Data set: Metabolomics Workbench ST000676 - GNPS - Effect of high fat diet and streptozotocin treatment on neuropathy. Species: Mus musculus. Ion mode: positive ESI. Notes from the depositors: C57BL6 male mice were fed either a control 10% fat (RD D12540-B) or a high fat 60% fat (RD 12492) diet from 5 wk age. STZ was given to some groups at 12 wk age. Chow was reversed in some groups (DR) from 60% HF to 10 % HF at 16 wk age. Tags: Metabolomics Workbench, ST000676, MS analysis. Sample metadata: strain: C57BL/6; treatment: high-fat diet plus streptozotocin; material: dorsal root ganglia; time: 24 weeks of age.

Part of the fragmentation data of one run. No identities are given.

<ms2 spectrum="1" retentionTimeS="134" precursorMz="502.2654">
<mz_array>385.1803 441.2105 459.2314 459.2635 484.3747 485.3458 485.3675 502.2679</mz_array>
<intensity_array>2 32 5 4 2 3 2 100</intensity_array>
</ms2>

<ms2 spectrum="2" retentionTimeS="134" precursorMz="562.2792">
<mz_array>236.0104 441.2098 501.1897 502.2617 503.2482 562.2858</mz_array>
<intensity_array>5 75 4 100 5 42</intensity_array>
</ms2>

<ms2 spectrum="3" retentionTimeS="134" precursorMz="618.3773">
<mz_array>88.1126 88.1238 228.2732 377.1862 390.2738 455.3544 524.2570 557.1182 558.3622 558.4270 558.4492 560.2164 582.2300 583.3459</mz_array>
<intensity_array>42 8 9 11 9 50 47 41 14 14 100 21 21 14</intensity_array>
</ms2>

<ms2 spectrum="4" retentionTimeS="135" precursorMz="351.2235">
<mz_array>81.0708 127.0741 151.0937 173.1319 239.1956 239.2072 247.1959 291.1620 291.2836 295.1906 298.9150 309.1849 310.1700 334.3030</mz_array>
<intensity_array>10 100 24 8 56 10 10 14 8 11 11 25 44 28</intensity_array>
</ms2>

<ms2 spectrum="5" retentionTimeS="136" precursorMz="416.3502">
<mz_array>59.0624 283.2549 295.1941 296.1962 297.1873 297.2799 349.3145 355.2290 356.2185 381.3413 399.2478 399.3324</mz_array>
<intensity_array>33 5 48 100 7 43 4 11 34 6 9 11</intensity_array>
</ms2>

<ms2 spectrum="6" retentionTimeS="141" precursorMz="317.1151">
<mz_array>57.0706 59.0624 98.9736 137.0659 197.0556 197.0834 250.2236 256.9662 259.2816 282.1725 299.3084 300.1539 300.2971 317.1129</mz_array>
<intensity_array>1 1 1 2 2 2 3 12 4 2 2 1 2 100</intensity_array>
</ms2>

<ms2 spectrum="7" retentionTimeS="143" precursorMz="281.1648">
<mz_array>121.0299 123.0364 149.0240 150.0268 151.0295 205.0823 206.0887 207.0904 281.1650</mz_array>
<intensity_array>6 6 55 83 100 5 10 19 26</intensity_array>
</ms2>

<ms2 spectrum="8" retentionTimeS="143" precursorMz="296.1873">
<mz_array>149.0236 205.0867 279.1592</mz_array>
<intensity_array>100 16 16</intensity_array>
</ms2>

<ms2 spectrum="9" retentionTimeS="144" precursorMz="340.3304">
<mz_array>59.0620 102.0876 197.1368 207.1801 239.1345 247.2407 282.2797 298.9545 305.2913 322.1938 322.2246 322.2749 323.2818 323.2978</mz_array>
<intensity_array>35 6 6 6 17 7 100 8 8 6 8 6 8 13</intensity_array>
</ms2>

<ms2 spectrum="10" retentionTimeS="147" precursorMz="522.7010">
<mz_array>104.1082 123.0854 184.0705 242.2797 243.2818 243.2923 244.2961 403.2026 459.2188 459.2392 460.2353 501.2983 506.3784 520.2502</mz_array>
<intensity_array>12 13 100 58 21 40 41 24 46 19 29 16 12 11</intensity_array>
</ms2>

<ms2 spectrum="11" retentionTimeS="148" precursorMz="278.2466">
<mz_array>98.9746 149.0217 158.0119 195.1260 205.0862 218.0305 218.0701 243.1211 260.1544 278.2447</mz_array>
<intensity_array>10 59 20 3 11 3 4 3 3 100</intensity_array>
</ms2>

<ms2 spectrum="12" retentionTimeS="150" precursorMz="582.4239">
<mz_array>184.0743 300.2904 524.3660 582.4280</mz_array>
<intensity_array>11 6 100 14</intensity_array>
</ms2>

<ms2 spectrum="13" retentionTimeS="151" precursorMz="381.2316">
<mz_array>289.2532 321.2093 381.2331</mz_array>
<intensity_array>6 100 16</intensity_array>
</ms2>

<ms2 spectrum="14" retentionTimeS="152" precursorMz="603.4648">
<mz_array>321.2095 505.3119 542.2239 543.3323 567.3372 603.4669</mz_array>
<intensity_array>100 7 16 7 6 92</intensity_array>
</ms2>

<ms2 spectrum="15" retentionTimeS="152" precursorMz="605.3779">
<mz_array>301.1408 327.2268 544.1907 605.3845</mz_array>
<intensity_array>61 96 14 100</intensity_array>
</ms2>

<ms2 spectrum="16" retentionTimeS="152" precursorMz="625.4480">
<mz_array>301.1293 301.1495 343.1991 347.3091 437.2922 437.3144 527.3780 527.3893 565.4108 625.4467</mz_array>
<intensity_array>1 1 2 3 1 1 1 2 1 100</intensity_array>
</ms2>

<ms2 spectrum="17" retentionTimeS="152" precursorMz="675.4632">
<mz_array>184.0738 323.1851 393.2137 434.1986 472.2445 490.2388 528.2892 546.3081 584.3701 602.3654 615.1975 658.4274 675.4646</mz_array>
<intensity_array>1 2 5 1 2 1 4 9 3 3 1 4 100</intensity_array>
</ms2>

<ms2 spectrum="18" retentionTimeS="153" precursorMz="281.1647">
<mz_array>149.0237 150.0262 151.0291 206.0894 207.0925 281.1648</mz_array>
<intensity_array>56 90 100 12 16 28</intensity_array>
</ms2>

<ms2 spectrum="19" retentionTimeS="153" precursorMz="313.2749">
<mz_array>91.0551 149.0232 205.0836 239.0722 281.2339 295.3209 313.2744</mz_array>
<intensity_array>71 100 29 9 6 4 62</intensity_array>
</ms2>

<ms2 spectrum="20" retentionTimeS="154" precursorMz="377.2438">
<mz_array>98.9754 113.0326 217.0521 256.9652 261.0422 274.9777 294.1439 295.1881 316.9925 336.1863 359.2252 359.3086 360.3215 377.2408</mz_array>
<intensity_array>1 2 5 28 7 2 2 3 2 14 2 6 2 100</intensity_array>
</ms2>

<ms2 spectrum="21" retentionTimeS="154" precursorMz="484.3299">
<mz_array>321.1984 341.3032 342.2235 342.2940 342.3149 343.3124 364.2761 466.3035 466.3243 467.3177 467.4092 484.3264</mz_array>
<intensity_array>3 21 3 3 7 39 4 10 21 3 3 100</intensity_array>
</ms2>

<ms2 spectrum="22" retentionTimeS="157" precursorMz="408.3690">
<mz_array>71.0817 89.0613 130.1626 133.0851 149.0215 167.0345 177.1122 195.1223 221.1731 250.1807 251.0506 391.2878 391.3418 408.3634</mz_array>
<intensity_array>4 13 9 24 29 10 10 90 7 10 26 11 100 86</intensity_array>
</ms2>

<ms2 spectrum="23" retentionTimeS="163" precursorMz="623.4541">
<mz_array>89.0609 133.0841 177.1123 265.1717 270.3101 309.1875 313.3124 341.7761 397.2401 563.1809 606.4301 614.9412 621.4750 623.4532</mz_array>
<intensity_array>2 3 3 1 1 1 1 1 1 1 1 16 2 100</intensity_array>
</ms2>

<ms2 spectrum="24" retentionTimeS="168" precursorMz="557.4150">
<mz_array>89.0606 133.0858 177.1113 221.1403 279.0923 309.1928 313.3095 428.2619 436.7758 540.3989 548.8983 549.4008 557.4134</mz_array>
<intensity_array>3 6 4 2 1 1 1 2 2 1 24 1 100</intensity_array>
</ms2>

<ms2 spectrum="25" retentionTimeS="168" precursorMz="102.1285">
<mz_array>60.0475 60.0838 102.1280</mz_array>
<intensity_array>100 14 61</intensity_array>
</ms2>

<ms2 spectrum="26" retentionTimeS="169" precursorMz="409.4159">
<mz_array>58.0692 59.0643 140.1425 149.0225 150.0218 163.1040 195.1249 196.1348 349.3003 391.3063 391.3350 392.2920 392.3492 409.4145</mz_array>
<intensity_array>5 4 7 13 4 5 4 3 4 4 9 19 17 100</intensity_array>
</ms2>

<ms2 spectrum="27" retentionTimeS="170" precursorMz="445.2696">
<mz_array>59.0623 119.0257 185.1168 312.2798 312.2966 324.9860 379.2904 427.3503 428.3377 445.2716</mz_array>
<intensity_array>10 1 2 2 9 3 4 2 4 100</intensity_array>
</ms2>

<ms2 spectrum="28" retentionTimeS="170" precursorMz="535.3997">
<mz_array>89.0620 133.0883 177.1132 199.1234 256.2980 257.3026 357.3466 394.3282 394.3454 406.2422 517.3531 518.3690 526.8895 535.4000</mz_array>
<intensity_array>4 7 4 5 32 34 5 3 4 8 2 3 38 100</intensity_array>
</ms2>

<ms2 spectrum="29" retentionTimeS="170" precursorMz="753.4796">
<mz_array>247.1993 301.1175 609.2900 681.8931 744.9719 745.0133 745.4991 753.4849</mz_array>
<intensity_array>4 7 5 6 81 6 4 100</intensity_array>
</ms2>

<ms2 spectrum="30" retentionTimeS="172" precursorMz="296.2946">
<mz_array>149.0228 205.0850 279.1587 296.2940</mz_array>
<intensity_array>100 18 21 10</intensity_array>
</ms2>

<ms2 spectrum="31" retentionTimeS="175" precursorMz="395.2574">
<mz_array>58.0669 59.0636 88.1124 121.0315 123.0836 149.0602 151.1430 231.1749 301.1398 335.2153 337.2353 377.1406 377.3503 395.2566</mz_array>
<intensity_array>1 1 3 2 2 1 1 2 3 1 1 5 3 100</intensity_array>
</ms2>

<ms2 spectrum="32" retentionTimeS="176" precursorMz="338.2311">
<mz_array>59.0637 60.0642 60.0850 121.0609 126.0957 149.0249 222.8073 227.1981 254.1927 279.0830 321.2766</mz_array>
<intensity_array>100 15 16 4 4 9 4 6 6 5 10</intensity_array>
</ms2>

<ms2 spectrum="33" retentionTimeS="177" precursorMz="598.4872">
<mz_array>133.0819 256.2997 257.3013 311.2841 358.2897 478.3550 538.1710 540.4360 580.4000 581.4544 581.4846 598.4799</mz_array>
<intensity_array>2 33 2 2 3 3 1 3 2 13 4 100</intensity_array>
</ms2>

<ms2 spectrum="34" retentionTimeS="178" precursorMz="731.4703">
<mz_array>256.3018 722.9557 731.4731</mz_array>
<intensity_array>4 100 85</intensity_array>
</ms2>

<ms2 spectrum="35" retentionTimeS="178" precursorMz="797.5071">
<mz_array>133.0819 256.2974 291.2379 443.2537 676.1265 737.4349 788.9953 789.0519 789.4911 789.5224 797.5124</mz_array>
<intensity_array>3 7 4 4 4 7 66 5 7 5 100</intensity_array>
</ms2>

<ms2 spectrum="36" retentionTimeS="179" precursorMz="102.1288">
<mz_array>60.0474 60.0836 102.1290</mz_array>
<intensity_array>68 25 100</intensity_array>
</ms2>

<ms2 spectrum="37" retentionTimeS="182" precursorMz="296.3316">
<mz_array>149.0226 205.0839 279.1583 296.3311</mz_array>
<intensity_array>100 18 22 33</intensity_array>
</ms2>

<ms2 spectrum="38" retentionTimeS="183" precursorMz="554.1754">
<mz_array>207.0328 223.0653 266.9999 281.0506 297.0750 341.0022 355.0705 371.0990 429.0917 519.1560 537.1611 537.4241 554.1763</mz_array>
<intensity_array>8 26 18 20 5 5 61 100 5 5 8 9 18</intensity_array>
</ms2>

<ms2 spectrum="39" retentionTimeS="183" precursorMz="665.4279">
<mz_array>247.2058 291.2364 656.9168 657.4139 665.4305</mz_array>
<intensity_array>5 5 100 7 89</intensity_array>
</ms2>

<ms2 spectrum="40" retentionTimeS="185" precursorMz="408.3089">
<mz_array>81.0206 94.0274 149.0235 164.1065 178.1222 206.1505 221.1741 248.1603 250.1775 266.1714 362.3007 391.2826 406.2933 408.3073</mz_array>
<intensity_array>9 5 23 5 7 9 51 6 93 30 18 13 23 100</intensity_array>
</ms2>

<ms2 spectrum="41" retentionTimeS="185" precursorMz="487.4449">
<mz_array>59.0655 89.1169 101.1050 102.1295 175.0408 209.0791 256.3069 424.9153 427.2850 427.3058 427.3277 429.3243 487.4435</mz_array>
<intensity_array>17 7 11 84 20 33 18 23 39 39 8 31 100</intensity_array>
</ms2>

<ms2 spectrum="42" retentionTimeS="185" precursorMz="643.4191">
<mz_array>247.2066 256.3015 257.3021 258.2955 291.2390 335.2615 365.1365 571.8183 634.8999 643.4189</mz_array>
<intensity_array>6 9 16 5 5 5 6 8 100 83</intensity_array>
</ms2>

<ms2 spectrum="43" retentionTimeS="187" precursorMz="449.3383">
<mz_array>59.0631 104.9920 315.2286 367.2812 389.2609 389.2807 449.3329</mz_array>
<intensity_array>44 7 9 100 15 5 86</intensity_array>
</ms2>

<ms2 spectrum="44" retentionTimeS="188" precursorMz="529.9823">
<mz_array>58.0672 58.0722 140.1384 140.1456 375.2304 417.2799 417.3058 473.9158 474.4249 529.9771</mz_array>
<intensity_array>1 1 3 7 1 2 1 21 1 100</intensity_array>
</ms2>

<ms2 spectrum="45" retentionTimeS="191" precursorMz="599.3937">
<mz_array>220.1812 247.2074 291.2331 335.2520 527.7980 539.2850 590.8779 599.3917</mz_array>
<intensity_array>7 7 11 5 6 4 100 95</intensity_array>
</ms2>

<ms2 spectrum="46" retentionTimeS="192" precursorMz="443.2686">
<mz_array>309.2091 323.2281 383.2491 443.2656</mz_array>
<intensity_array>94 35 23 100</intensity_array>
</ms2>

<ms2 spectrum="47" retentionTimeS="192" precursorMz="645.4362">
<mz_array>301.1401 367.2812 645.4416</mz_array>
<intensity_array>100 15 29</intensity_array>
</ms2>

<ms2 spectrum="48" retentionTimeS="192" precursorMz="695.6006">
<mz_array>351.3089 580.5396 695.5996</mz_array>
<intensity_array>100 20 47</intensity_array>
</ms2>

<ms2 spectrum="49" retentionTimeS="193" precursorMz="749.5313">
<mz_array>391.2160 465.2485 615.4641 629.4825 689.4984 696.4022 698.4052 749.5274</mz_array>
<intensity_array>3 14 11 2 41 6 2 100</intensity_array>
</ms2>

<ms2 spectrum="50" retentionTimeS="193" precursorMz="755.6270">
<mz_array>59.0624 329.2402 411.0973 411.2454 665.4943 695.5163 695.5508 696.4318 697.5247 738.5757 755.6350</mz_array>
<intensity_array>5 7 1 17 2 2 1 1 1 1 100</intensity_array>
</ms2>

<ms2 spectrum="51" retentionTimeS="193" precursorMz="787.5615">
<mz_array>309.2103 383.2470 401.2583 443.2675 635.4910 653.5004 727.5422 787.5626</mz_array>
<intensity_array>19 7 5 80 7 6 35 100</intensity_array>
</ms2>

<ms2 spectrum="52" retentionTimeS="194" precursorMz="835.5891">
<mz_array>89.0615 133.0851 282.2049 385.3727 449.3752 491.2584 551.3098 650.5343 662.6072 748.4948 775.4824 794.4007 827.0533 835.5809</mz_array>
<intensity_array>1 1 1 1 1 3 1 1 3 1 1 1 3 100</intensity_array>
</ms2>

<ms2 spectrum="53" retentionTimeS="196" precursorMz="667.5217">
<mz_array>282.3155 301.1423 309.2096 323.2148 323.2303 329.2453 365.2504 383.2437 526.4235 563.2645 607.4767 607.5128 650.5537 667.5171</mz_array>
<intensity_array>9 3 21 2 11 2 2 4 2 2 9 8 3 100</intensity_array>
</ms2>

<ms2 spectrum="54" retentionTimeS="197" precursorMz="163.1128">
<mz_array>77.0411 79.0564 80.9481 91.0653 102.9691 105.0366 107.0494 107.0899 120.0768 135.0778 147.0944 163.1125</mz_array>
<intensity_array>38 7 10 21 5 36 74 6 12 46 13 100</intensity_array>
</ms2>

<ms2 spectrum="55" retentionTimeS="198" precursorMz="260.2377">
<mz_array>98.9758 132.0792 133.0907 140.0014 146.0940 158.9963 159.0322 200.0232 200.0599 219.0539 219.0896 260.2366</mz_array>
<intensity_array>62 2 8 18 4 21 19 6 9 4 4 100</intensity_array>
</ms2>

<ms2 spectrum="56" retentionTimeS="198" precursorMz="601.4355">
<mz_array>59.0607 323.3614 413.3281 416.2596 467.2024 481.2055 481.2241 525.3678 541.1902 541.2263 541.2607 543.3832 599.5353 601.4354</mz_array>
<intensity_array>3 7 22 4 4 6 8 5 4 5 5 10 3 100</intensity_array>
</ms2>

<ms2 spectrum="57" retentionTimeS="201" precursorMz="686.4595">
<mz_array>113.1332 149.0235 167.0321 205.0834 250.1755 279.1590 296.1968 296.3291 391.2815 408.3036 408.3249 626.3578 686.4691</mz_array>
<intensity_array>4 40 11 7 6 29 7 5 100 9 6 6 28</intensity_array>
</ms2>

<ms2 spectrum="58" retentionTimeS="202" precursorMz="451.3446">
<mz_array>59.0644 60.0697 60.0832 88.1142 149.0254 173.0745 349.2480 350.2512 350.3567 391.3557 392.2790 410.2755 433.3994 451.3439</mz_array>
<intensity_array>36 13 3 6 2 2 9 36 14 5 8 2 3 100</intensity_array>
</ms2>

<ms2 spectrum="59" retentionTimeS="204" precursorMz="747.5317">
<mz_array>133.0877 177.1141 184.0740 199.1253 355.3782 356.3916 357.3506 357.3801 413.2635 414.2698 612.8599 687.1785 687.4561 747.5361</mz_array>
<intensity_array>3 2 1 2 2 7 1 5 4 4 1 2 1 100</intensity_array>
</ms2>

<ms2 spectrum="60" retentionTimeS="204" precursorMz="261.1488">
<mz_array>98.9761 99.9742 99.9853 139.9977 141.0046 158.9918 159.0257 159.9982 160.0391 174.1084 177.0756 178.0517</mz_array>
<intensity_array>100 30 17 37 41 17 9 25 37 18 5 14</intensity_array>
</ms2>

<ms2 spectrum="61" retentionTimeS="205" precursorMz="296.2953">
<mz_array>149.0235 205.0867 279.1605 296.2959</mz_array>
<intensity_array>100 18 22 15</intensity_array>
</ms2>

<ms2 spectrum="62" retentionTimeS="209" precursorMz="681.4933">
<mz_array>89.0593 177.1080 341.3432 385.3810 397.2876 398.3006 440.2148 552.3405 608.3845 608.4014 664.4432 664.4753 672.9781 681.4927</mz_array>
<intensity_array>2 2 3 2 2 3 2 3 2 6 12 13 8 100</intensity_array>
</ms2>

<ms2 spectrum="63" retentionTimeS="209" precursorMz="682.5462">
<mz_array>133.0849 177.1160 221.1426 270.3158 553.3669 609.4020 622.2582 665.4462 665.4661 665.4869 665.5247 665.5469 673.4713 673.9739</mz_array>
<intensity_array>18 37 28 28 33 37 15 41 79 40 100 20 23 73</intensity_array>
</ms2>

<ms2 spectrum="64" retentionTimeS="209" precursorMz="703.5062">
<mz_array>177.1123 184.0738 311.3514 312.3591 312.3746 313.1513 313.3307 313.3449 313.3692 420.2559 685.5403 694.9740 695.0056 703.5056</mz_array>
<intensity_array>2 5 3 15 8 3 2 2 11 3 5 5 3 100</intensity_array>
</ms2>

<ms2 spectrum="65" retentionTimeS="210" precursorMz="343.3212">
<mz_array>59.0636 163.0751 284.1548 284.2946 285.2964 301.1420 302.1460 308.3029 325.3136 325.3605 326.3135 327.0785</mz_array>
<intensity_array>10 13 4 95 6 14 100 7 4 7 8 5</intensity_array>
</ms2>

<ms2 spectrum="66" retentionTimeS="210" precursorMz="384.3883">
<mz_array>109.1013 123.1156 137.1305 151.1476 193.1915 302.1437 310.3199 349.3406 366.3310 366.3717 367.3579 384.3911</mz_array>
<intensity_array>10 7 4 6 4 21 6 9 5 15 100 86</intensity_array>
</ms2>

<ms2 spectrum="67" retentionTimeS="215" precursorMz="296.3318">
<mz_array>149.0231 205.0853 279.1590 296.3306</mz_array>
<intensity_array>100 18 20 95</intensity_array>
</ms2>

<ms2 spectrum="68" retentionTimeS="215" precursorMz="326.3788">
<mz_array>88.1117 155.0326 181.0155 200.1980 242.2815 242.2891 268.2985 285.1702 285.2949 291.1979 309.2238 309.2796 310.3020 326.3778</mz_array>
<intensity_array>3 2 2 3 2 3 12 14 4 2 7 4 4 100</intensity_array>
</ms2>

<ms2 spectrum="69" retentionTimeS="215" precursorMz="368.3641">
<mz_array>59.0623 88.1135 89.1183 310.3034 322.3058 323.3303 340.3551 350.3427 350.3720 351.1942 351.2510 351.3264 368.3690</mz_array>
<intensity_array>50 16 6 2 4 3 5 7 2 2 4 4 100</intensity_array>
</ms2>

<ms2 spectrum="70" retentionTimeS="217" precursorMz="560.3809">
<mz_array>88.1128 231.9749 282.3146 525.4073 560.3843</mz_array>
<intensity_array>16 3 44 4 100</intensity_array>
</ms2>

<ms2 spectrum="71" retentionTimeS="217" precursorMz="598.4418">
<mz_array>301.1411 598.4485</mz_array>
<intensity_array>100 17</intensity_array>
</ms2>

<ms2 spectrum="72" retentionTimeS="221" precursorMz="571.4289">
<mz_array>89.0599 133.0851 177.1117 221.1373 243.1548 265.1628 309.1942 341.3484 413.2733 428.2769 436.7782 562.9104 562.9664 571.4276</mz_array>
<intensity_array>3 8 5 4 2 4 2 4 11 4 1 26 2 100</intensity_array>
</ms2>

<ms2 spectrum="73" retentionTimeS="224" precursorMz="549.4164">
<mz_array>133.0871 177.1136 204.9802 221.1408 270.3131 271.3180 317.1056 377.1219 385.3598 489.2522 503.3149 540.9002 540.9191 549.4156</mz_array>
<intensity_array>5 4 3 4 17 15 11 5 4 34 4 18 5 100</intensity_array>
</ms2>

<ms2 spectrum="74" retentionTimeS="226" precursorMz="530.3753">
<mz_array>58.0719 74.0983 140.1419 317.1125 401.2296 417.2916 418.3583 457.2753 470.2975 473.9126 474.4097 489.2510 495.3797 530.3749</mz_array>
<intensity_array>3 12 9 2 5 4 2 2 2 12 8 9 2 100</intensity_array>
</ms2>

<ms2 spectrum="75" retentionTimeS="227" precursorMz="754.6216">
<mz_array>296.3338 297.3379 298.3474 364.3119 401.2244 457.2866 557.4815 754.6194</mz_array>
<intensity_array>4 4 59 3 4 11 3 100</intensity_array>
</ms2>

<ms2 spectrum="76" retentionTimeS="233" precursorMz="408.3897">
<mz_array>149.0238 167.0341 279.1595 391.2835</mz_array>
<intensity_array>100 12 10 62</intensity_array>
</ms2>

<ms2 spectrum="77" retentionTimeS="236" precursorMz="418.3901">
<mz_array>88.1163 89.0616 97.1021 133.0861 151.0964 271.2178 356.0115 377.1243 383.3159 400.3200 401.3615</mz_array>
<intensity_array>5 12 6 11 22 5 5 15 29 6 100</intensity_array>
</ms2>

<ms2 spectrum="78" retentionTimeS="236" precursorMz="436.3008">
<mz_array>113.1339 149.0240 167.0338 261.1544 279.1588 377.1379 391.2830 419.3722 419.4066</mz_array>
<intensity_array>7 77 23 11 21 8 100 48 5</intensity_array>
</ms2>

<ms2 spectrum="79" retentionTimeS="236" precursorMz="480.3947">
<mz_array>88.1140 89.1158 90.1185 149.0249 167.9928 339.2918 439.3161 445.3566 462.2370 462.2581 462.4089 463.3847 463.4150 480.3968</mz_array>
<intensity_array>54 20 3 5 16 7 4 3 3 5 4 5 5 100</intensity_array>
</ms2>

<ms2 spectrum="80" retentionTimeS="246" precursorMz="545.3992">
<mz_array>149.0726 285.3278 338.3091 415.3373 527.3925 545.3921</mz_array>
<intensity_array>9 9 22 100 54 58</intensity_array>
</ms2>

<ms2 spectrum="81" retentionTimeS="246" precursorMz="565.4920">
<mz_array>284.3311 285.3365 286.3356 287.3409 505.3075 565.4853</mz_array>
<intensity_array>47 100 78 33 16 49</intensity_array>
</ms2>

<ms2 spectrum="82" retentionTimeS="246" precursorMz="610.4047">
<mz_array>284.3314 285.3354 326.3405 327.3446 610.4118</mz_array>
<intensity_array>100 26 12 11 11</intensity_array>
</ms2>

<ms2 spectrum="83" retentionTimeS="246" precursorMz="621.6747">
<mz_array>284.3304 338.3421</mz_array>
<intensity_array>100 72</intensity_array>
</ms2>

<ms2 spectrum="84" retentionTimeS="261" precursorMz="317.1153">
<mz_array>59.0656 88.1121 93.0719 98.9772 110.1009 128.9536 197.0494 197.0989 215.0939 256.9632 258.2455 299.1566 300.2837 317.1136</mz_array>
<intensity_array>2 10 3 4 3 6 4 9 4 20 3 5 4 100</intensity_array>
</ms2>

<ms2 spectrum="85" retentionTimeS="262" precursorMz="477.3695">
<mz_array>59.0628 71.0586 149.0206 149.0559 229.1588 310.2828 371.1085 372.9734 391.2780 399.3606 417.2834 459.4174 460.2773 477.3692</mz_array>
<intensity_array>26 2 2 2 2 2 5 3 5 3 2 3 5 100</intensity_array>
</ms2>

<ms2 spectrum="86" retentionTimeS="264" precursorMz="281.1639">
<mz_array>149.0225 150.0267 151.0287 206.0898 207.0921 281.1627</mz_array>
<intensity_array>47 63 100 7 15 20</intensity_array>
</ms2>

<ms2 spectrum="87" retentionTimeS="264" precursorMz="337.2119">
<mz_array>59.0632 337.2125</mz_array>
<intensity_array>100 58</intensity_array>
</ms2>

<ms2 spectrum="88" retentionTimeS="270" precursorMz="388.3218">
<mz_array>101.0602 111.0443 129.0547 147.0639 241.1789 259.1905 371.2325 371.3160 388.3241</mz_array>
<intensity_array>6 16 49 16 14 16 6 100 64</intensity_array>
</ms2>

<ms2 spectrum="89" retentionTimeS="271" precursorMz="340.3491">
<mz_array>254.2846 270.3138 280.3000 284.2938 298.3092 305.3126 323.3216</mz_array>
<intensity_array>100 4 9 5 51 7 17</intensity_array>
</ms2>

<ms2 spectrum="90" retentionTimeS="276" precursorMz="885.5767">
<mz_array>385.2734 386.2774 413.2644 495.3005 832.4923 850.5087 868.5129</mz_array>
<intensity_array>100 99 21 83 7 28 50</intensity_array>
</ms2>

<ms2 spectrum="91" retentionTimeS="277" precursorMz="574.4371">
<mz_array>102.1292 149.0230 205.0858 279.1602 361.1922 417.2534 473.3169 574.4361</mz_array>
<intensity_array>36 2 2 4 4 4 11 100</intensity_array>
</ms2>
